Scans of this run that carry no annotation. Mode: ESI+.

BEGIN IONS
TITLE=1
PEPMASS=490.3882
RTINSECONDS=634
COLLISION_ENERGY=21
89.9116 23
100.1122 100
180.9192 22
202.0655 36
328.9297 23
378.1906 28
459.8276 28
END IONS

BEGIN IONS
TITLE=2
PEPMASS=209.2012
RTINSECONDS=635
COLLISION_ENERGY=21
149.0233 5
167.0341 1
209.2011 100
END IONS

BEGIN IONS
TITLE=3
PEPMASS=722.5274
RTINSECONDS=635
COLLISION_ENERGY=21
161.0379 2
180.1995 2
495.2666 9
551.3301 19
607.3896 33
663.4525 29
664.4573 3
664.6621 2
704.7272 3
722.5266 100
END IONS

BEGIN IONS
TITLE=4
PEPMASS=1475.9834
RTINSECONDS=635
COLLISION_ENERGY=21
274.9692 12
278.9398 5
296.9512 4
575.5042 8
603.5309 5
872.4489 5
873.4556 4
900.4838 5
901.4889 6
1475.9822 100
END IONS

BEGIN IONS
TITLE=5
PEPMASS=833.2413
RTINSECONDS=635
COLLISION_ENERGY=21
170.1543 11
170.1905 16
184.0734 20
299.0614 12
355.0697 25
356.0700 20
415.0387 8
467.2335 8
745.4780 10
833.2415 100
END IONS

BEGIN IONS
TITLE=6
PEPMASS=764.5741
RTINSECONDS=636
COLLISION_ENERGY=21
102.1277 100
764.5746 35
END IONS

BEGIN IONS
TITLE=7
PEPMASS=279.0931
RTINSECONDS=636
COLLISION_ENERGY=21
57.0699 7
71.0855 8
149.0233 100
167.0339 38
279.0932 14
END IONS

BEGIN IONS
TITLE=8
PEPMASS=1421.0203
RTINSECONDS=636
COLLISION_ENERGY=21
190.9152 33
243.8536 37
456.6586 36
575.5011 100
578.5219 52
603.5347 39
695.3700 34
1404.9982 53
END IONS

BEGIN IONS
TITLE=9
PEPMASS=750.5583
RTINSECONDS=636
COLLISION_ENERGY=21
88.1120 100
750.5580 57
END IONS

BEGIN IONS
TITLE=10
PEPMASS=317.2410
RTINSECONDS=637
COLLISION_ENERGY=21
102.1277 100
108.0358 12
133.9528 11
179.1379 13
191.9649 11
260.9406 12
278.1797 12
END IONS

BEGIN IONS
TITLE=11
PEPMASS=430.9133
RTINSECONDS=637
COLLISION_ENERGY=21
60.0808 14
64.9775 12
100.8713 4
158.9640 100
167.9838 4
430.9147 22
END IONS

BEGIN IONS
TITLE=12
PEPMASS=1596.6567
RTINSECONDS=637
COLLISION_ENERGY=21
173.9883 81
201.8962 81
220.9435 75
256.7059 84
379.6087 87
526.2912 91
674.8043 89
746.1525 83
1342.8448 92
1511.9176 100
END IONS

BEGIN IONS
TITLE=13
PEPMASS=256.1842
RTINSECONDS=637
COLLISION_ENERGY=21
88.0755 1
125.1074 1
194.0093 6
256.1841 100
END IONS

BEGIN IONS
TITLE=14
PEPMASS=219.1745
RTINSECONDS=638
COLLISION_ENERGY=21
49.9042 2
64.0643 2
65.0682 2
177.0911 2
219.1743 100
END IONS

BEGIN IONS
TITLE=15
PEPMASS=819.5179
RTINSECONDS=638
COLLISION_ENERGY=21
106.9818 97
113.0182 90
192.0875 89
338.7217 98
624.9915 100
END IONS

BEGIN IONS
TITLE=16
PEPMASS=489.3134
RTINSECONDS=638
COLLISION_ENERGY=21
75.9149 12
79.9262 13
80.9479 25
98.9458 13
158.9639 14
322.6504 12
377.1868 55
433.2503 56
489.3122 100
END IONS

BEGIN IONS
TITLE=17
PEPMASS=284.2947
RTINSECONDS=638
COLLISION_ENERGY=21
284.0556 1
284.2946 100
END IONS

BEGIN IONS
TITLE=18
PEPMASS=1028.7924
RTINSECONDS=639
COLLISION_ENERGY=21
184.0733 55
299.0609 37
355.0697 82
356.0709 42
357.0668 36
371.1038 43
445.1222 20
775.4659 21
816.6503 20
1028.7952 100
END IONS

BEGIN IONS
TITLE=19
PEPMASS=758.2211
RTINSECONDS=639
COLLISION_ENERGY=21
184.0733 28
239.0949 9
281.0518 11
299.0614 31
355.0703 11
359.0287 20
415.0372 14
429.0894 11
503.1098 12
758.2212 100
END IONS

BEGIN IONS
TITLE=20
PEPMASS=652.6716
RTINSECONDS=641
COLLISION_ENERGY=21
88.0299 8
88.1120 100
112.8651 7
403.2325 8
410.8098 8
542.2187 9
557.8785 8
565.5624 17
616.8556 8
652.6721 41
END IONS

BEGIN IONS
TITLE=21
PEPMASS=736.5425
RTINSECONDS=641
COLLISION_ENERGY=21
111.1318 2
153.8029 2
257.3032 2
429.1547 2
495.2655 3
498.8372 2
551.3268 11
607.3915 14
663.4519 14
736.5421 100
END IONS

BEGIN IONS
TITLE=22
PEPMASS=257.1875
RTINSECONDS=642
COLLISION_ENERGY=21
72.9660 1
195.0127 4
209.8692 1
257.1875 100
END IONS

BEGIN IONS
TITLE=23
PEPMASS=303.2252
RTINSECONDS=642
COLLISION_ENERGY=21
70.9823 9
102.1277 100
125.9356 10
222.8409 9
254.7765 9
END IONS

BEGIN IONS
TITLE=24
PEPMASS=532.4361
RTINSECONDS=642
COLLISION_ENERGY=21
106.8562 31
142.1227 100
180.9853 24
266.8210 25
268.1220 29
317.7207 28
339.8015 27
404.0495 24
END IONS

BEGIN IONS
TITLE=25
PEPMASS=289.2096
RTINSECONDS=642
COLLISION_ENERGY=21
88.1120 100
224.9705 13
241.0841 16
243.0225 16
END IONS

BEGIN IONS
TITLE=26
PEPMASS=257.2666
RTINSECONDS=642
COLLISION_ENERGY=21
73.9535 1
160.9445 1
190.1889 1
194.0094 1
195.0127 2
196.0047 1
257.2668 100
END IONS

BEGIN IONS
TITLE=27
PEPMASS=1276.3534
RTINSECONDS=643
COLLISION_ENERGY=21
149.0447 10
221.0843 21
225.0429 12
239.0947 10
281.0508 14
299.0615 17
355.0697 36
359.0284 13
429.0882 15
1276.3528 100
END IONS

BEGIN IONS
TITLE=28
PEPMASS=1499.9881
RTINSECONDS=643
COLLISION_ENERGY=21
198.9745 51
278.9405 100
296.9515 65
603.5352 50
880.4489 39
898.4660 77
899.4821 62
900.4815 69
1113.0428 38
1450.5503 69
END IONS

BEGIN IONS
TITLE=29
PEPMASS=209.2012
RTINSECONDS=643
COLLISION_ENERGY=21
127.1228 1
149.0232 4
167.0338 1
209.2010 100
END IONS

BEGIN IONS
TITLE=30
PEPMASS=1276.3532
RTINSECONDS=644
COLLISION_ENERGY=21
221.0846 99
225.0429 51
239.0946 50
299.0611 63
355.0702 100
356.0695 75
357.0672 78
358.0689 45
359.0287 44
431.0868 54
END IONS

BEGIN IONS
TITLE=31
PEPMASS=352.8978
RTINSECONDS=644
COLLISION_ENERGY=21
80.9478 100
131.0433 19
151.0068 22
158.9642 24
265.2895 21
END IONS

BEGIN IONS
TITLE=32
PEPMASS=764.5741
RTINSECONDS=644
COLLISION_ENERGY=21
102.1276 100
764.5739 36
END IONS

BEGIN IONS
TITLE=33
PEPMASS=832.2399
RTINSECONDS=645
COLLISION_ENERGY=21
184.0735 12
203.0850 31
221.0847 12
239.0947 9
281.0511 9
285.0094 7
299.0619 14
355.0699 47
415.0372 14
832.2390 100
END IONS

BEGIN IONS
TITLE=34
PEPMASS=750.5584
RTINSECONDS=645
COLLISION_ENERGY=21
88.1120 100
750.5582 58
END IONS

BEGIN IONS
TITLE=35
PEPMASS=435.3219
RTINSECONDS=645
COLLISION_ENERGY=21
129.0924 44
156.9805 44
161.9267 45
205.8982 41
435.3258 100
END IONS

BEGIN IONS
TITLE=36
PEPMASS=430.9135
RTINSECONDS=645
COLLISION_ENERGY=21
60.0809 9
64.9775 12
158.9640 100
311.2950 4
430.9150 22
END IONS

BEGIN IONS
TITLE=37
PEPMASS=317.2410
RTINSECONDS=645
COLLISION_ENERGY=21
102.1277 100
104.4394 11
127.5955 13
149.2173 13
END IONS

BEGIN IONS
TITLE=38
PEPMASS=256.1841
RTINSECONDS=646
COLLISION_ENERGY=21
125.1073 1
157.0793 1
194.0093 5
256.1840 100
END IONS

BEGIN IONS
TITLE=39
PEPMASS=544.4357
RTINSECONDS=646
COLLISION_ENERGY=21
59.9311 39
158.9641 53
166.9693 44
227.0839 100
240.0428 38
END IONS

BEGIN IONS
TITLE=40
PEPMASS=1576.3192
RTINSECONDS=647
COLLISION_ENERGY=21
185.4878 76
187.0411 82
203.3585 78
222.0224 81
236.6701 87
300.7735 79
616.9580 100
788.3421 89
1320.2732 88
1547.8148 84
END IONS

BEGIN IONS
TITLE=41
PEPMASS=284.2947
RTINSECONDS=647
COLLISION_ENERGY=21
88.0757 1
284.2946 100
END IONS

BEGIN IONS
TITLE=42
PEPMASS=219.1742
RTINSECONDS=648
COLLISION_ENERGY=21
90.9945 2
152.9374 2
159.0683 2
199.7756 2
219.1743 100
END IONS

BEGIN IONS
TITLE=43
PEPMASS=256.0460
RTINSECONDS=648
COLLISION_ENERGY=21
125.1072 8
194.0093 62
256.0460 100
END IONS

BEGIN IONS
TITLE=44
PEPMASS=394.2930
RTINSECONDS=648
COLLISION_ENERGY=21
58.9475 39
71.0855 41
94.0063 38
132.1609 43
142.0032 41
149.0234 59
209.1175 100
259.0558 42
394.2967 58
END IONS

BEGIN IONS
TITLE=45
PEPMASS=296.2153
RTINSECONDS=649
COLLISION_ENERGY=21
125.1073 22
207.1856 47
296.2155 100
END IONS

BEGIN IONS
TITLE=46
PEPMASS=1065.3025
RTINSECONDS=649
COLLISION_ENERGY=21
299.0618 46
355.0699 100
356.0706 47
357.0674 29
359.0287 29
371.1015 62
372.1026 28
429.0886 30
445.1203 24
1065.2971 25
END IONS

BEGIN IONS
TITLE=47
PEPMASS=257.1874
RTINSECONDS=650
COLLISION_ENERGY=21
113.1046 1
124.0482 1
183.9473 1
195.0124 4
257.1876 100
END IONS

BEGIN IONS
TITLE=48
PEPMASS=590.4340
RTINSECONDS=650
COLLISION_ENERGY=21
102.1277 100
185.1728 16
246.1408 20
472.7196 19
590.4310 38
END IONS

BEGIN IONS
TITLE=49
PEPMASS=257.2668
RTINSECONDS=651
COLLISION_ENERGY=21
64.9602 1
96.8705 1
180.0489 1
195.0122 2
196.0044 1
257.2668 100
END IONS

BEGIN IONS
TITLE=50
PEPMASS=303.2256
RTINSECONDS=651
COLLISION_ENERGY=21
77.0135 9
102.1276 100
118.8873 9
194.1176 9
END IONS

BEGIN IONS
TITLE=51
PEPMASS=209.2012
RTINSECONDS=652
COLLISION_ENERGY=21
149.0233 4
167.0341 1
209.2010 100
END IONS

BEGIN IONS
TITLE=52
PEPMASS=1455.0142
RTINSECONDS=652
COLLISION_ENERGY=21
274.9692 37
575.5024 8
577.5206 12
578.5231 12
603.5349 14
604.5369 9
852.4814 9
877.4960 10
878.5025 9
1455.0087 100
END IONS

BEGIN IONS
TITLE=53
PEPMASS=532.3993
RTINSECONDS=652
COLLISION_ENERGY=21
59.0019 38
71.9528 36
139.1174 43
142.1227 100
200.2575 36
206.9508 46
215.0361 42
329.9381 42
363.9769 39
END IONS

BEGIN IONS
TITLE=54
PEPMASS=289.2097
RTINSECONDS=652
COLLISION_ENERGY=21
54.9980 11
65.0156 12
88.1121 100
90.9766 11
140.0232 11
158.9633 12
281.0484 10
END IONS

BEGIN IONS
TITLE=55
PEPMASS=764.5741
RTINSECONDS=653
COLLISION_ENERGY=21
102.1277 100
764.5746 41
END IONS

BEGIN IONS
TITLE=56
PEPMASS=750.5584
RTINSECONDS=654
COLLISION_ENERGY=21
88.1120 100
750.5580 60
END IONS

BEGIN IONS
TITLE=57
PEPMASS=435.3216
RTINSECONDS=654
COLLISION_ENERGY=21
87.9419 34
93.0321 30
95.0105 26
146.1897 29
154.8704 24
160.9630 26
401.7950 26
401.8283 29
435.3257 100
END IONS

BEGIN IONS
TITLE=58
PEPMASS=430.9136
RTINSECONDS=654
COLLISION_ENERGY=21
60.0808 9
64.9776 13
93.0848 4
98.9840 4
158.9640 100
294.9393 5
430.9160 16
END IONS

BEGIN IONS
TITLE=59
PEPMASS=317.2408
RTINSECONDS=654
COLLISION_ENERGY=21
79.0342 11
102.1276 100
124.1028 10
181.8089 12
203.9411 10
297.3307 11
END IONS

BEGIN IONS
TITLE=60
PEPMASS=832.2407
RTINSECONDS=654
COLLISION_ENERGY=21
158.9643 8
168.1754 6
184.0732 12
211.0294 5
221.0846 11
239.0954 6
281.0528 12
299.0615 16
355.0699 39
832.2385 100
END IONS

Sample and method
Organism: Homo sapiens; human cytomegalovirus
MS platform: Thermo Orbitrap Exploris 240
Sample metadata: time: 72 hours post infection; dose: 100 ug/mL; treatment: HCMV infection with phosphonoacetic acid; method: positive mode, reversed phase C18; strain: primary human foreskin fibroblasts (HFF); material: cultured primary fibroblast cells
Project: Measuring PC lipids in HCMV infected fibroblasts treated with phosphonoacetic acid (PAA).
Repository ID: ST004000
